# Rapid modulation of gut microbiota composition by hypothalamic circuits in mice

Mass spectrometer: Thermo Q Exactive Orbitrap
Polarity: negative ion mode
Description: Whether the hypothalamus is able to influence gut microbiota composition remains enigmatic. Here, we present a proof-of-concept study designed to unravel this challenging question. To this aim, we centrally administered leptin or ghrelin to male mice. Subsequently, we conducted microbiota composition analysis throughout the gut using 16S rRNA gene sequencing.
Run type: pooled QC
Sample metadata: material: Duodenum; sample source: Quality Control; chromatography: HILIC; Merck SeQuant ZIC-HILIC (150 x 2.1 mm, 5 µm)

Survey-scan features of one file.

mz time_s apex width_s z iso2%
158.0469 853 3.7e4 19 - -
129.9770 856 2.8e5 51 - -
160.8431 856 1.6e5 41 - -
235.9539 856 1.6e5 38 - -
119.9483 856 1.3e5 41 - -
157.0129 856 1.2e5 45 - -
180.9740 856 1.1e5 48 - -
565.0481 856 1.1e5 13 - -
164.8372 856 4.9e4 38 - -
158.9797 856 4.2e4 26 - -
121.9453 856 4.1e4 35 - -
420.2465 856 3.7e4 22 - -
114.0209 856 3.4e4 105 - -
112.9386 859 3.0e5 13 - -
162.8403 859 1.5e5 38 - -
102.9578 859 9.7e4 38 - -
368.1945 859 8.4e4 13 - -
340.1419 859 6.9e4 13 - -
159.9731 859 6.7e4 41 - -
275.0994 859 5.4e4 22 - -
181.9482 859 5.0e4 45 - -
115.0162 859 5.0e4 57 - -
194.9250 859 3.9e4 38 - -
164.9486 859 3.2e4 41 - -
86.0001 862 2.8e5 61 - -
187.8618 862 1.5e5 32 - -
189.8588 862 9.9e4 29 - -
113.0499 862 7.3e4 179 - -
208.9352 862 5.4e4 48 - -
82.9547 862 5.2e4 48 - -
235.9265 862 5.1e4 19 - -
248.9603 862 4.9e4 38 - -
226.9968 862 3.7e4 51 - -
138.0322 862 3.2e4 32 - -
178.0519 862 3.1e4 51 - -
181.9386 862 3.0e4 29 - -
180.9009 862 3.0e4 35 - -
267.1459 865 3.6e5 13 - -
338.1835 865 2.3e5 13 - -
352.1992 865 7.8e4 13 - -
185.0940 865 7.5e4 32 - -
91.9909 865 6.8e4 61 - -
84.9913 865 3.9e4 41 - -
91.0274 869 3.6e5 48 - -
285.1025 869 1.8e5 13 - -
91.0148 869 1.5e5 41 - -
297.1133 869 3.1e4 45 - -
666.1637 869 2.6e4 54 - -
324.1682 872 4.4e4 16 - -
594.1966 875 2.9e5 13 - -
274.0696 875 2.4e5 16 - -
229.0619 875 1.1e5 16 - -
670.8155 875 6.1e4 16 - -
103.0048 875 5.7e4 74 - -
777.2658 875 5.5e4 13 - -
78.9574 875 5.0e4 25 - -
227.1406 875 4.8e4 90 - -
135.0519 875 4.1e4 77 - -
169.0630 875 3.0e4 77 - -
277.1228 875 2.7e4 54 - -
218.0361 878 2.7e5 25 - -
122.9866 878 2.1e5 19 - -
78.9593 878 9.7e4 10 - -
479.1178 878 9.1e4 29 - -
272.0903 878 8.2e4 16 - -
78.9582 878 7.9e4 19 - -
662.1852 878 7.4e4 16 - -
220.0330 878 6.9e4 38 - -
133.0103 878 5.8e4 32 - -
401.1019 878 5.7e4 19 - -
304.2363 878 4.0e4 58 - -
296.0518 881 2.1e5 35 - -
280.0356 881 8.3e4 25 - -
317.0104 881 7.2e4 22 - -
310.9321 881 4.8e4 45 - -
357.2255 881 3.5e4 25 - -
118.0061 881 3.2e4 67 - -
273.0200 885 5.3e5 35 1 -
91.0278 885 3.2e5 22 - -
245.0545 885 2.8e5 32 - -
426.2726 885 1.1e5 13 - -
320.1729 885 7.7e4 16 - -
507.1181 885 6.7e4 22 - -
428.1209 885 6.1e4 25 - -
159.0674 885 4.3e4 41 - -
373.9948 885 3.1e4 22 - -
267.1460 888 5.8e5 13 - -
381.1893 888 8.6e4 16 - -
92.0351 888 5.4e4 83 - -
312.0252 891 2.8e4 29 - -
116.0730 894 8.1e5 13 - -
88.0412 894 7.0e5 13 - -
146.9672 894 6.0e5 13 - -
179.0571 894 3.0e5 16 - -
253.1306 894 2.7e5 16 - -
329.2196 894 1.3e5 13 - -
146.0293 894 1.1e5 138 - -
281.2485 894 4.7e4 38 - -
283.2641 894 4.2e4 22 - -
148.0450 897 8.0e5 13 1 -
161.0467 897 7.7e5 16 1 -
209.0673 897 7.4e5 16 - -
164.0727 897 6.6e5 16 1 -
101.0254 897 5.8e5 13 - -
354.1784 897 3.6e5 10 - -
90.9811 897 3.6e5 58 - -
123.0628 897 2.4e5 26 - -
372.2253 897 2.1e5 13 - -
151.0623 897 1.7e5 19 - -
74.0249 897 1.7e5 19 - -
154.0587 897 1.6e5 19 - -
114.0574 897 1.5e5 13 - -
239.0775 897 1.3e5 19 - -
393.2144 897 1.0e5 13 - -
147.0311 897 9.6e4 189 - -
130.0634 897 8.9e4 70 - -
164.9581 897 6.9e4 16 - -
224.0782 897 6.3e4 19 - -
73.0297 897 6.1e4 19 - -
325.2388 897 5.7e4 38 - -
181.0727 897 3.7e4 138 - -
139.0049 897 3.4e4 32 - -
249.9423 897 3.3e4 29 - -
182.9974 900 1.1e5 64 - -
455.2259 900 1.0e5 19 - -
132.0679 900 7.8e4 67 - -
348.0139 900 6.0e4 29 - -
213.1250 900 4.7e4 51 - -
233.9305 900 3.9e4 61 - -
216.9099 904 6.4e5 13 - -
98.9569 904 4.2e5 16 - -
91.0271 904 3.9e5 16 - -
68.9958 904 3.2e5 32 - -
174.9384 904 3.0e5 10 - -
280.0261 904 2.9e5 19 - -
377.9935 904 2.2e5 10 - -
187.9426 904 1.2e5 67 - -
232.9319 904 1.1e5 68 - -
112.9386 904 1.1e5 13 - -
196.8857 904 8.2e4 10 - -
232.8835 904 5.8e4 19 - -
164.9485 907 3.3e5 26 - -
134.8663 907 1.7e5 77 - -
229.9375 907 8.5e4 51 - -
191.0206 907 7.2e4 38 - -
159.9663 907 5.9e4 35 - -
220.9627 907 4.5e4 126 - -
112.0417 907 3.7e4 32 - -
450.2860 907 3.3e4 90 - -
292.1666 910 1.8e5 13 - -
181.9386 910 1.7e5 32 - -
88.9886 910 7.5e4 64 - -
186.9304 910 6.0e4 32 - -
84.9437 913 3.4e4 51 - -
248.9220 916 2.5e5 45 - -
286.1883 916 1.9e5 35 - -
90.9939 916 1.4e5 22 - -
136.8643 916 1.1e5 74 - -
255.0294 916 9.6e4 35 - -
154.9199 916 6.0e4 35 - -
183.0050 916 4.0e4 48 - -
221.9032 916 3.4e4 42 - -
395.2063 916 3.3e4 23 - -
387.2247 916 2.9e4 19 - -
132.8691 920 3.9e5 80 - -
68.9958 920 3.4e5 22 - -
175.0258 920 2.0e5 48 - -
324.1677 920 1.5e5 13 - -
387.1639 920 7.8e4 13 - -
289.0676 920 6.4e4 29 - -
96.0100 920 6.1e4 67 - -
226.9967 920 3.5e4 48 - -
91.0283 923 3.1e5 19 - -
380.1216 923 2.5e5 13 - -
317.1256 923 1.8e5 13 - -
114.9911 923 4.4e4 45 - -
311.2231 923 3.7e4 97 - -
373.2211 923 3.7e4 19 - -
267.9529 923 3.2e4 29 - -
373.2094 923 3.0e4 16 - -
271.2277 923 2.9e4 13 - -
178.9782 926 4.4e4 196 - -
180.9006 926 3.9e4 39 - -
144.9246 926 2.9e4 32 - -
172.0623 926 2.8e4 32 - -
182.9977 929 1.3e5 58 - -
82.9467 929 3.5e4 55 - -
115.0162 929 3.2e4 58 - -
258.1820 933 5.5e5 16 1 -
315.2042 933 2.1e5 13 - -
354.1786 933 1.1e5 13 - -
359.2303 933 9.6e4 13 - -
102.9578 933 8.5e4 52 - -
224.0416 933 5.9e4 74 - -
113.0500 933 5.4e4 68 - -
135.0519 933 3.7e4 23 - -
141.0206 933 2.7e4 19 - -
118.9054 936 4.7e4 97 - -
444.1850 939 4.9e4 26 - -
181.9480 939 4.5e4 39 - -
217.9923 939 4.4e4 39 - -
129.9770 942 3.5e5 52 - -
189.8588 942 3.1e5 26 - -
214.8805 942 1.5e5 29 - -
157.0129 942 1.3e5 45 - -
174.0030 942 9.4e4 45 - -
164.9580 942 9.0e4 39 - -
130.9586 942 6.6e4 58 - -
208.9352 942 6.1e4 52 - -
121.9453 942 6.0e4 68 - -
191.8562 942 5.0e4 52 - -
148.9712 942 4.3e4 26 - -
240.9111 942 3.9e4 48 - -
158.8478 942 3.7e4 36 - -
194.9247 942 3.7e4 45 - -
91.0974 942 3.6e4 39 - -
161.8769 942 3.3e4 42 - -
148.9507 942 3.0e4 23 - -
514.2836 942 2.4e4 19 - -
160.8431 945 5.4e5 45 - -
162.8402 945 5.4e5 26 - -
187.8618 945 5.3e5 26 - -
158.9797 945 5.3e5 52 1 14
68.9958 945 3.6e5 19 - -
90.9816 945 3.2e5 7 - -
164.8371 945 2.0e5 26 - -
381.1898 945 1.4e5 16 - -
229.0052 945 8.8e4 106 - -
197.9639 945 5.8e4 48 - -
159.8798 945 5.8e4 23 - -
159.9731 945 5.4e4 32 - -
372.2253 945 5.3e4 13 - -
216.8774 945 4.8e4 19 - -
118.0241 945 4.2e4 103 - -
236.0053 945 3.8e4 48 - -
130.9849 945 3.6e4 55 - -
253.1306 949 7.4e5 13 - -
182.9863 949 3.2e5 32 - -
316.1263 949 2.5e5 13 - -
235.9539 949 2.0e5 48 - -
169.0517 949 1.3e5 110 - -
180.9740 949 1.2e5 52 - -
226.9667 949 7.0e4 36 - -
144.9930 949 6.2e4 103 - -
91.9907 949 5.6e4 35 - -
142.9829 949 4.5e4 48 - -
170.8718 949 4.0e4 32 - -
169.0631 949 3.9e4 71 - -
163.0412 949 3.7e4 122 - -
137.0467 949 3.6e4 68 - -
185.8665 949 3.5e4 16 - -
248.9603 949 3.5e4 45 - -
84.0097 949 3.3e4 29 - -
211.9141 949 3.1e4 39 - -
127.9406 949 3.0e4 26 - -
158.0470 949 2.5e4 64 - -
345.2145 952 1.4e5 16 - -
340.1626 952 1.1e5 13 - -
313.2385 952 9.4e4 29 - -
137.0256 952 6.5e4 26 - -
107.9951 952 5.2e4 71 - -
207.9193 952 4.6e4 48 - -
172.0989 952 4.4e4 77 - -
175.9698 952 4.2e4 32 - -
229.1560 952 4.1e4 45 - -
277.1223 952 2.7e4 26 - -
258.9156 955 5.7e4 52 - -
183.0002 955 3.9e4 23 - -
297.1132 955 3.4e4 32 - -
258.1822 958 5.7e5 13 - -
68.9958 958 3.4e5 13 - -
119.9483 958 1.5e5 52 - -
157.9773 958 1.0e5 55 - -
416.2518 958 6.7e4 23 - -
176.0395 958 3.6e4 52 - -
257.0714 962 4.7e5 13 - -
135.0519 962 3.0e4 29 - -
297.2438 962 2.7e4 39 - -
253.9870 965 8.3e4 19 - -
467.3017 965 3.6e4 77 - -
160.0449 965 3.6e4 52 - -
318.1431 968 7.7e5 13 - -
226.0697 968 6.7e5 16 - -
331.1137 968 4.8e5 13 - -
91.0275 968 4.4e5 45 - -
222.0501 968 4.3e5 19 - -
273.0200 968 4.1e5 19 - -
239.0402 968 3.6e5 16 - -
162.0712 968 3.1e5 13 - -
155.0605 968 2.6e5 13 - -
190.0397 968 2.5e5 16 - -
340.1253 968 2.5e5 10 - -
212.0215 968 1.3e5 19 - -
137.0368 968 1.2e5 19 - -
182.9979 968 1.2e5 81 - -
248.0512 968 1.1e5 19 - -
294.9904 968 7.8e4 13 - -
268.0547 968 7.4e4 10 - -
274.0113 968 6.4e4 19 - -
214.0187 968 4.9e4 16 - -
322.1526 968 4.1e4 13 - -
136.0528 968 3.6e4 13 - -
134.0010 968 3.4e4 39 - -
246.9878 971 5.8e4 277 - -
267.9527 971 2.8e4 32 - -
231.0612 975 1.0e5 23 - -
142.0521 978 2.3e5 26 - -
192.0675 978 5.2e4 68 - -
115.0162 978 3.8e4 103 - -
213.1249 978 3.7e4 29 - -
132.8691 981 2.4e5 16 - -
235.9538 981 1.9e5 16 - -
119.9483 981 1.5e5 16 - -
248.9220 981 1.3e5 13 - -
135.9722 981 5.5e4 158 - -
114.0208 981 5.0e4 45 - -
269.0879 981 2.4e4 36 - -
196.0552 984 3.5e4 29 - -
295.2277 984 3.2e4 23 - -
533.1048 987 3.6e5 16 - -
345.2146 987 2.2e5 13 - -
142.9829 987 9.3e4 19 - -
251.1149 987 6.3e4 16 - -
96.0100 987 5.0e4 55 - -
162.0572 987 4.7e4 55 - -
227.1406 987 3.4e4 45 - -
219.1103 991 7.7e5 13 - -
131.0838 991 5.4e5 13 - -
183.1134 991 4.5e5 13 - -
241.0920 991 3.9e5 16 - -
236.1002 991 2.5e5 16 - -
209.0816 991 1.4e5 13 - -
276.1388 991 8.3e4 19 - -
257.0658 991 4.1e4 13 - -
143.0725 991 3.4e4 26 - -
182.9806 994 1.1e5 74 - -
258.0816 994 9.6e4 16 - -
386.2413 994 8.8e4 29 - -
309.0793 994 7.1e4 16 - -
373.2210 994 6.2e4 13 - -
125.0369 994 5.8e4 116 - -
226.0650 994 3.7e4 23 - -
168.0788 997 9.6e4 13 - -
255.1098 1000 4.5e5 16 - -
272.1725 1000 8.0e4 19 - -
84.9437 1000 4.8e4 61 - -
243.0626 1000 4.2e4 45 - -
187.8618 1004 4.4e5 13 - -
91.0274 1004 4.1e5 13 - -
162.8402 1004 3.8e5 16 - -
164.8372 1004 1.3e5 13 - -
229.0055 1004 8.0e4 32 - -
315.2036 1004 6.8e4 19 - -
573.2100 1004 6.4e4 22 - -
173.0828 1004 3.0e4 39 - -
160.8431 1007 4.3e5 16 - -
189.8589 1007 2.7e5 16 - -
288.0948 1007 2.0e5 13 - -
248.9219 1007 1.4e5 16 - -
327.0949 1007 3.4e4 113 - -
167.0472 1007 3.1e4 67 - -
91.0170 1010 1.3e5 19 - -
568.3106 1010 1.3e5 19 1 -
331.1991 1010 5.2e4 13 - -
145.9509 1010 4.2e4 32 - -
345.2145 1013 1.1e5 19 - -
164.9486 1013 5.0e4 158 - -
346.0561 1013 4.8e4 142 - -
112.0417 1013 4.3e4 35 - -
145.0994 1016 6.3e5 19 1 -
235.9539 1016 4.8e5 90 - -
218.9650 1016 1.5e5 164 - -
208.9352 1016 1.2e5 58 - -
291.0287 1016 1.0e5 16 - -
172.9588 1016 9.1e4 61 - -
185.0132 1016 8.5e4 35 - -
109.0420 1016 8.3e4 280 - -
283.1045 1016 6.8e4 19 - -
236.9536 1016 5.1e4 55 - -
182.9827 1020 1.4e5 48 - -
453.3050 1020 5.9e4 109 - -
153.1137 1020 5.4e4 13 - -
217.9924 1020 5.4e4 100 - -
229.9530 1020 3.5e4 19 - -
143.0725 1020 3.1e4 13 - -
666.1622 1020 2.9e4 22 - -
244.1668 1023 2.2e5 13 - -
403.3069 1023 6.5e4 122 - -
137.0467 1023 4.8e4 68 - -
88.0045 1023 4.4e4 100 - -
356.1574 1023 3.8e4 19 - -
245.0547 1023 3.6e4 35 - -
237.9506 1023 3.6e4 29 - -
134.0009 1023 3.5e4 19 - -
176.9178 1023 2.9e4 32 - -
90.9820 1026 3.8e5 13 - -
190.0191 1026 2.7e4 32 - -
170.9453 1026 2.6e4 58 - -
225.0999 1029 5.2e5 16 1 -
160.9773 1029 3.3e4 61 - -
